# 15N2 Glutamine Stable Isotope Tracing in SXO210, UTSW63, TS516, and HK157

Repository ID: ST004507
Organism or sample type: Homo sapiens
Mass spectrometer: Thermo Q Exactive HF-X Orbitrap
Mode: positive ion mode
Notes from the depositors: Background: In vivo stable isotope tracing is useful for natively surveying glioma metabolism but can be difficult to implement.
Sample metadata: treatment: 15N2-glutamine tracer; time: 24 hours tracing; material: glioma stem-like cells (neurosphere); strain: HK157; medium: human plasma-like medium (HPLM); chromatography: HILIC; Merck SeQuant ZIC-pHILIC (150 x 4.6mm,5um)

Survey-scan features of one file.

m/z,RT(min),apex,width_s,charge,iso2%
282.047,6.04,2.5e4,7,-,-
202.891,6.04,2.5e4,18,-,-
144.931,6.06,3.1e4,12,-,-
118.068,6.06,2.9e4,8,-,-
268.863,6.06,2.7e4,8,-,-
267.998,6.06,2.0e4,25,-,-
152.056,6.08,1.1e5,5,-,-
266.074,6.08,4.2e4,7,-,-
244.092,6.08,2.4e4,12,-,-
146.060,6.10,4.3e4,9,-,-
161.164,6.10,2.4e4,28,-,-
126.055,6.10,2.1e4,14,-,-
212.032,6.10,2.1e4,25,-,-
265.034,6.12,1.0e5,11,1,-
190.012,6.12,9.2e4,7,-,-
174.038,6.12,6.0e4,9,-,-
144.080,6.12,4.8e4,8,-,-
96.044,6.12,3.2e4,74,-,-
281.007,6.12,2.4e4,9,-,-
132.080,6.12,2.2e4,7,-,-
249.060,6.14,1.2e5,12,-,-
195.011,6.14,3.4e4,9,-,-
277.013,6.14,3.4e4,8,-,-
308.965,6.14,2.3e4,6,-,-
172.958,6.15,3.9e4,7,-,-
156.984,6.15,3.3e4,6,-,-
296.932,6.15,2.9e4,6,-,-
159.091,6.15,2.5e4,9,-,-
228.006,6.15,2.2e4,23,-,-
287.016,6.15,2.1e4,12,-,-
135.002,6.17,2.3e5,7,-,-
150.976,6.17,7.1e4,6,-,-
252.014,6.17,2.8e4,6,-,-
292.991,6.17,2.7e4,7,-,-
133.031,6.19,9.9e4,8,-,-
114.055,6.19,7.5e4,12,-,-
194.021,6.19,3.9e4,8,-,-
217.005,6.19,3.2e4,5,-,-
188.932,6.19,3.0e4,6,-,-
266.922,6.21,5.4e4,44,-,-
252.170,6.21,5.0e4,11,-,-
162.129,6.21,4.4e4,14,-,-
316.079,6.21,4.3e4,30,-,-
176.875,6.23,2.1e5,44,-,-
156.113,6.23,8.4e4,57,-,-
332.893,6.23,3.5e4,18,-,-
184.064,6.23,2.8e4,15,-,-
117.066,6.23,2.6e4,13,-,-
146.081,6.23,2.6e4,27,-,-
324.823,6.23,2.5e4,21,-,-
107.085,6.23,2.1e4,12,-,-
250.891,6.25,1.7e5,29,-,-
274.909,6.25,4.1e4,29,-,-
185.164,6.25,3.9e4,8,-,-
302.973,6.25,3.2e4,11,-,-
250.948,6.25,3.2e4,16,-,-
465.142,6.25,3.1e4,11,-,-
360.956,6.25,3.1e4,28,-,-
138.938,6.25,3.0e4,30,-,-
266.865,6.27,1.6e5,28,-,-
282.838,6.27,7.7e4,32,-,-
306.857,6.27,7.6e4,29,-,-
335.104,6.27,6.8e4,9,-,-
184.062,6.27,4.7e4,11,-,-
244.932,6.27,4.0e4,15,-,-
144.924,6.27,3.1e4,16,-,-
308.849,6.27,2.9e4,19,-,-
153.138,6.27,2.9e4,14,-,-
195.122,6.27,2.8e4,8,-,-
144.960,6.27,2.8e4,25,-,-
419.314,6.27,2.6e4,13,-,-
82.537,6.27,2.1e4,9,-,-
184.919,6.29,1.7e5,30,-,-
153.063,6.29,1.6e5,29,-,-
162.899,6.29,1.6e5,34,-,-
247.003,6.29,1.3e5,16,-,-
112.099,6.29,1.2e5,6,-,-
118.147,6.29,1.2e5,12,-,-
356.855,6.29,5.0e4,19,-,-
118.130,6.29,4.5e4,9,-,-
364.841,6.29,3.9e4,27,-,-
318.947,6.29,3.7e4,19,-,-
222.083,6.29,3.7e4,21,-,-
118.115,6.29,3.4e4,9,-,-
264.974,6.29,2.8e4,11,-,-
82.065,6.29,2.7e4,8,-,-
118.125,6.31,1.3e5,8,-,-
290.883,6.31,9.5e4,15,-,-
388.802,6.31,5.0e4,14,-,-
118.126,6.31,4.2e4,11,-,-
282.896,6.31,3.9e4,25,-,-
384.918,6.31,3.3e4,13,-,-
258.851,6.31,2.9e4,9,-,-
334.920,6.31,2.6e4,20,-,-
136.940,6.33,1.8e5,66,-,-
168.945,6.33,8.4e4,33,-,-
348.867,6.33,6.9e4,14,-,-
130.086,6.33,3.7e4,30,-,-
412.821,6.33,2.6e4,21,-,-
276.879,6.33,2.6e4,22,-,-
118.068,6.33,2.5e4,7,-,-
368.942,6.33,2.5e4,25,-,-
167.055,6.33,2.4e4,14,-,-
127.086,6.33,2.2e4,25,-,-
120.966,6.35,1.8e5,68,-,-
375.097,6.35,9.5e4,9,1,-
186.995,6.35,8.9e4,20,-,-
372.828,6.35,7.4e4,16,-,-
260.905,6.35,7.0e4,12,-,-
133.133,6.35,2.8e4,9,-,-
89.079,6.35,2.8e4,41,-,-
220.970,6.35,2.6e4,13,-,-
338.883,6.35,2.4e4,29,-,-
340.880,6.35,2.4e4,27,-,-
200.042,6.35,2.2e4,16,-,-
309.125,6.37,9.1e4,9,-,-
180.978,6.37,9.0e4,20,-,-
413.052,6.37,6.2e4,7,-,-
262.977,6.37,6.2e4,18,-,-
160.042,6.37,5.2e4,8,-,-
391.071,6.37,4.8e4,7,-,-
435.035,6.37,4.4e4,8,-,-
144.931,6.37,3.0e4,8,-,-
268.863,6.37,3.0e4,15,-,-
404.776,6.37,2.9e4,9,-,-
118.065,6.37,2.5e4,9,-,-
149.059,6.37,2.3e4,13,-,-
194.117,6.39,2.9e5,49,-,-
397.079,6.39,6.2e4,8,-,-
178.873,6.39,4.5e4,42,-,-
322.831,6.39,4.4e4,27,-,-
419.060,6.39,3.5e4,7,-,-
311.133,6.39,2.8e4,41,-,-
285.870,6.39,2.8e4,15,-,-
302.915,6.39,2.8e4,16,-,-
344.983,6.39,2.7e4,5,-,-
226.987,6.39,2.5e4,16,-,-
216.867,6.41,4.3e4,35,-,-
118.099,6.41,2.9e4,5,-,-
294.928,6.41,2.4e4,32,-,-
79.989,6.43,2.2e5,110,-,-
222.004,6.43,1.3e5,36,-,-
202.969,6.45,7.7e4,35,-,-
152.056,6.47,7.3e4,10,-,-
73.076,6.47,6.7e4,28,-,-
284.098,6.47,6.4e4,9,-,-
177.987,6.47,4.8e4,8,-,-
116.094,6.49,3.3e5,9,-,-
162.013,6.49,1.4e5,8,-,-
216.000,6.49,1.3e5,9,-,-
306.079,6.49,1.3e5,5,-,-
116.062,6.49,1.1e5,9,-,-
188.091,6.49,7.2e4,34,-,-
242.036,6.49,6.7e4,8,-,-
142.035,6.49,5.9e4,10,-,-
313.052,6.49,5.7e4,6,-,-
281.972,6.49,5.4e4,7,-,-
102.034,6.49,5.4e4,29,-,-
337.937,6.49,5.0e4,8,-,-
109.076,6.49,4.5e4,22,-,-
314.145,6.49,3.9e4,33,-,-
84.911,6.49,3.7e4,9,-,-
318.021,6.49,3.6e4,8,-,-
363.974,6.49,3.4e4,8,-,-
195.120,6.49,3.0e4,33,-,-
159.112,6.49,2.9e4,31,-,-
72.081,6.51,2.6e5,8,-,-
322.053,6.51,2.3e5,7,-,-
154.026,6.51,1.9e5,6,-,-
191.981,6.51,1.5e5,7,-,-
297.078,6.51,1.5e5,6,-,-
71.068,6.51,1.3e5,6,-,-
161.031,6.51,1.1e5,7,-,-
214.038,6.51,9.8e4,7,-,-
157.097,6.51,8.6e4,5,-,-
138.052,6.51,7.6e4,8,-,-
239.087,6.51,6.9e4,6,-,-
220.042,6.51,6.7e4,6,-,-
163.053,6.51,4.6e4,15,-,-
387.936,6.51,4.1e4,9,-,-
115.094,6.51,3.9e4,16,-,-
372.100,6.51,3.8e4,33,-,-
300.860,6.51,3.2e4,26,-,-
322.076,6.51,3.2e4,40,-,-
144.065,6.51,3.0e4,21,-,-
124.025,6.51,2.8e4,7,-,-
269.017,6.52,3.2e5,9,-,-
200.026,6.52,1.5e5,8,-,-
265.998,6.52,8.1e4,5,-,-
73.078,6.52,8.1e4,8,-,-
255.064,6.52,7.2e4,8,-,-
277.046,6.52,6.4e4,8,-,-
252.170,6.52,6.0e4,10,-,-
321.964,6.52,4.8e4,12,-,-
162.049,6.52,4.8e4,8,-,-
98.060,6.52,4.7e4,7,-,-
231.974,6.52,4.6e4,10,-,-
300.859,6.52,4.3e4,14,-,-
260.985,6.52,4.1e4,6,-,-
270.147,6.52,4.0e4,7,-,-
73.077,6.52,3.7e4,21,-,-
111.039,6.52,3.6e4,13,-,-
77.624,6.52,2.9e4,27,-,-
197.053,6.52,2.6e4,15,-,-
126.970,6.52,2.6e4,41,-,-
282.029,6.52,2.6e4,7,-,-
224.841,6.54,1.2e5,15,-,-
110.071,6.54,9.7e4,8,-,-
96.927,6.54,5.5e4,10,-,-
156.076,6.54,3.3e4,7,-,-
403.909,6.54,3.2e4,9,-,-
320.872,6.54,2.7e4,28,-,-
141.005,6.54,2.3e4,36,-,-
224.843,6.56,8.8e4,10,-,-
269.098,6.56,4.3e4,13,-,-
171.112,6.60,1.1e5,6,-,-
372.829,6.62,3.4e4,5,-,-
117.068,6.64,1.3e5,8,-,-
403.027,6.64,4.5e4,9,-,-
237.115,6.64,4.2e4,30,-,-
406.002,6.64,2.8e4,7,-,-
239.109,6.66,2.0e5,8,-,-
239.115,6.66,1.4e5,8,-,-
239.098,6.66,1.1e5,7,-,-
494.156,6.66,5.6e4,10,-,-
426.988,6.66,4.7e4,14,-,-
128.070,6.66,4.2e4,30,-,-
158.136,6.66,3.5e4,12,-,-
180.086,6.66,2.5e4,13,-,-
471.035,6.66,2.4e4,9,-,-
521.166,6.68,2.4e5,7,1,-
559.122,6.68,2.3e5,7,1,13
321.024,6.68,1.5e5,8,-,-
158.153,6.68,1.3e5,15,-,-
298.153,6.68,9.5e4,3,-,-
405.007,6.68,9.1e4,8,-,-
251.053,6.68,8.7e4,6,-,-
302.113,6.68,8.6e4,8,-,-
323.061,6.68,8.3e4,10,-,-
384.020,6.68,7.2e4,9,-,-
188.175,6.68,6.4e4,19,-,-
317.014,6.68,6.3e4,8,-,-
389.033,6.68,6.1e4,9,-,-
581.104,6.68,5.8e4,6,-,-
368.046,6.68,5.5e4,9,-,-
759.264,6.68,5.4e4,5,-,-
420.980,6.68,4.8e4,10,-,-
472.173,6.68,4.2e4,7,-,-
375.028,6.68,3.8e4,8,-,-
199.998,6.68,3.7e4,16,-,-
521.154,6.68,3.6e4,6,-,-
206.066,6.68,3.5e4,35,-,-
189.073,6.68,3.3e4,13,-,-
565.131,6.68,3.2e4,5,-,-
355.000,6.68,2.9e4,5,-,-
378.983,6.68,2.8e4,9,-,-
419.314,6.68,2.6e4,10,-,-
126.055,6.68,2.5e4,7,-,-
113.070,6.68,2.4e4,12,-,-
358.999,6.68,2.4e4,7,-,-
116.027,6.68,2.3e4,9,-,-
150.026,6.68,2.2e4,9,-,-
477.203,6.70,1.9e5,6,-,-
167.048,6.70,1.7e5,23,-,-
543.148,6.70,1.7e5,8,-,-
537.141,6.70,1.4e5,5,-,-
359.055,6.70,1.2e5,8,-,-
381.045,6.70,1.1e5,8,-,-
318.078,6.70,1.0e5,8,-,-
336.998,6.70,1.0e5,9,-,-
131.129,6.70,8.6e4,17,-,-
222.054,6.70,8.3e4,17,-,-
339.035,6.70,8.2e4,10,-,-
575.096,6.70,7.4e4,6,-,-
240.103,6.70,6.7e4,5,-,-
515.149,6.70,5.5e4,6,-,-
185.058,6.70,5.1e4,44,-,-
387.053,6.70,4.9e4,8,-,-
131.117,6.70,4.9e4,7,-,-
781.246,6.70,4.2e4,5,-,-
193.118,6.70,4.0e4,7,-,-
97.991,6.70,3.4e4,12,-,-
365.059,6.70,3.3e4,7,-,-
257.185,6.70,3.0e4,9,-,-
324.095,6.70,2.7e4,9,-,-
101.107,6.70,2.3e4,16,-,-
115.086,6.70,2.1e4,29,-,-
127.086,6.70,2.1e4,8,-,-
365.071,6.72,1.4e5,10,-,-
343.077,6.72,5.7e4,8,-,-
302.101,6.72,4.9e4,5,-,-
381.035,6.72,4.4e4,8,-,-
357.001,6.72,4.1e4,12,-,-
164.128,6.72,3.9e4,12,-,-
84.911,6.72,2.4e4,12,-,-
120.966,6.74,1.7e5,20,-,-
98.975,6.74,8.1e4,15,-,-
186.995,6.74,7.5e4,16,-,-
226.987,6.74,4.7e4,13,-,-
341.027,6.74,4.0e4,8,-,-
146.165,6.76,4.2e4,21,-,-
125.071,6.76,3.7e4,19,-,-
200.022,6.76,3.5e4,40,-,-
442.962,6.76,2.6e4,13,-,-
124.024,6.78,8.4e4,17,-,-
242.961,6.78,4.5e4,13,-,-
264.975,6.78,2.2e4,11,-,-
199.038,6.80,3.3e5,22,-,-
262.981,6.80,2.3e5,14,-,-
250.891,6.80,1.9e5,15,-,-
136.940,6.80,1.8e5,18,-,-
200.893,6.80,1.3e5,13,-,-
202.968,6.80,7.2e4,16,-,-
206.077,6.80,6.3e4,19,-,-
94.045,6.80,6.2e4,22,-,-
360.957,6.80,6.0e4,8,-,-
348.867,6.80,5.3e4,15,-,-
302.973,6.80,4.9e4,13,-,-
364.841,6.80,4.0e4,15,-,-
146.018,6.80,3.3e4,21,-,-
85.028,6.80,3.2e4,9,-,-
185.021,6.80,3.2e4,39,-,-
218.917,6.80,3.0e4,9,-,-
138.938,6.80,2.5e4,18,-,-
222.004,6.82,1.9e5,19,-,-
166.051,6.82,1.5e5,17,-,-
180.978,6.82,1.4e5,13,-,-
105.042,6.82,1.1e5,29,-,-
103.039,6.82,1.0e5,7,-,-
184.094,6.82,9.8e4,7,-,-
224.841,6.82,9.8e4,14,-,-
200.068,6.82,8.3e4,7,-,-
262.977,6.82,7.6e4,14,-,-
112.978,6.82,5.7e4,14,-,-
206.027,6.82,5.5e4,13,-,-
260.906,6.82,5.3e4,40,-,-
294.928,6.82,4.4e4,13,-,-
316.079,6.82,4.3e4,22,-,-
78.956,6.82,2.9e4,6,-,-
249.001,6.82,2.4e4,11,-,-
145.930,6.82,2.3e4,19,-,-
77.578,6.82,2.2e4,8,-,-
342.908,6.82,2.2e4,8,-,-
144.960,6.82,2.1e4,15,-,-
102.091,6.84,2.7e5,13,-,-
158.012,6.84,1.5e5,23,-,-
146.925,6.84,1.3e5,22,-,-
278.954,6.84,1.2e5,13,-,-
154.004,6.84,1.2e5,25,-,-
290.883,6.84,8.6e4,14,-,-
234.917,6.84,6.8e4,14,-,-
329.006,6.84,6.7e4,11,-,-
274.909,6.84,5.1e4,22,-,-
192.024,6.84,4.7e4,5,-,-
282.896,6.84,4.2e4,13,-,-
201.071,6.84,4.1e4,20,-,-
356.855,6.84,4.0e4,23,-,-
388.802,6.84,4.0e4,16,-,-
228.231,6.84,3.9e4,16,-,-
340.881,6.84,3.5e4,14,-,-
88.021,6.84,3.0e4,58,-,-
118.064,6.84,3.0e4,20,-,-
144.065,6.84,2.8e4,13,-,-
250.948,6.84,2.7e4,13,-,-
196.952,6.84,2.6e4,16,-,-
269.896,6.84,2.5e4,18,-,-
162.075,6.85,2.3e5,8,1,-
163.109,6.85,8.0e4,9,-,-
306.857,6.85,6.9e4,18,-,-
162.120,6.85,6.8e4,8,-,-
102.055,6.85,5.4e4,21,-,-
332.893,6.85,4.0e4,20,-,-
162.036,6.85,3.5e4,7,-,-
279.038,6.85,3.0e4,12,-,-
193.001,6.85,2.7e4,8,-,-
147.044,6.87,4.8e4,8,-,-
318.947,6.87,4.8e4,22,-,-
372.828,6.87,4.2e4,15,-,-
213.159,6.87,3.6e4,28,-,-
308.849,6.87,3.5e4,12,-,-
124.039,6.87,3.2e4,27,-,-
308.047,6.87,3.0e4,6,-,-
303.993,6.87,2.3e4,7,-,-
144.895,6.87,2.3e4,19,-,-
264.000,6.89,5.4e4,7,-,-
80.954,6.89,4.3e4,21,-,-
84.911,6.89,2.4e4,9,-,-
324.823,6.89,2.1e4,22,-,-
165.054,6.91,2.6e5,8,1,-
226.044,6.91,1.8e5,8,-,-
123.044,6.91,1.4e5,8,-,-
242.018,6.91,1.1e5,8,-,-
95.049,6.91,6.2e4,8,-,-
248.026,6.91,4.0e4,5,-,-
144.101,6.91,3.3e4,11,-,-
257.992,6.91,2.6e4,5,-,-
120.065,6.91,2.4e4,13,-,-
119.049,6.93,7.4e4,8,-,-
373.097,6.93,2.9e4,32,-,-
202.885,6.93,2.8e4,15,-,-
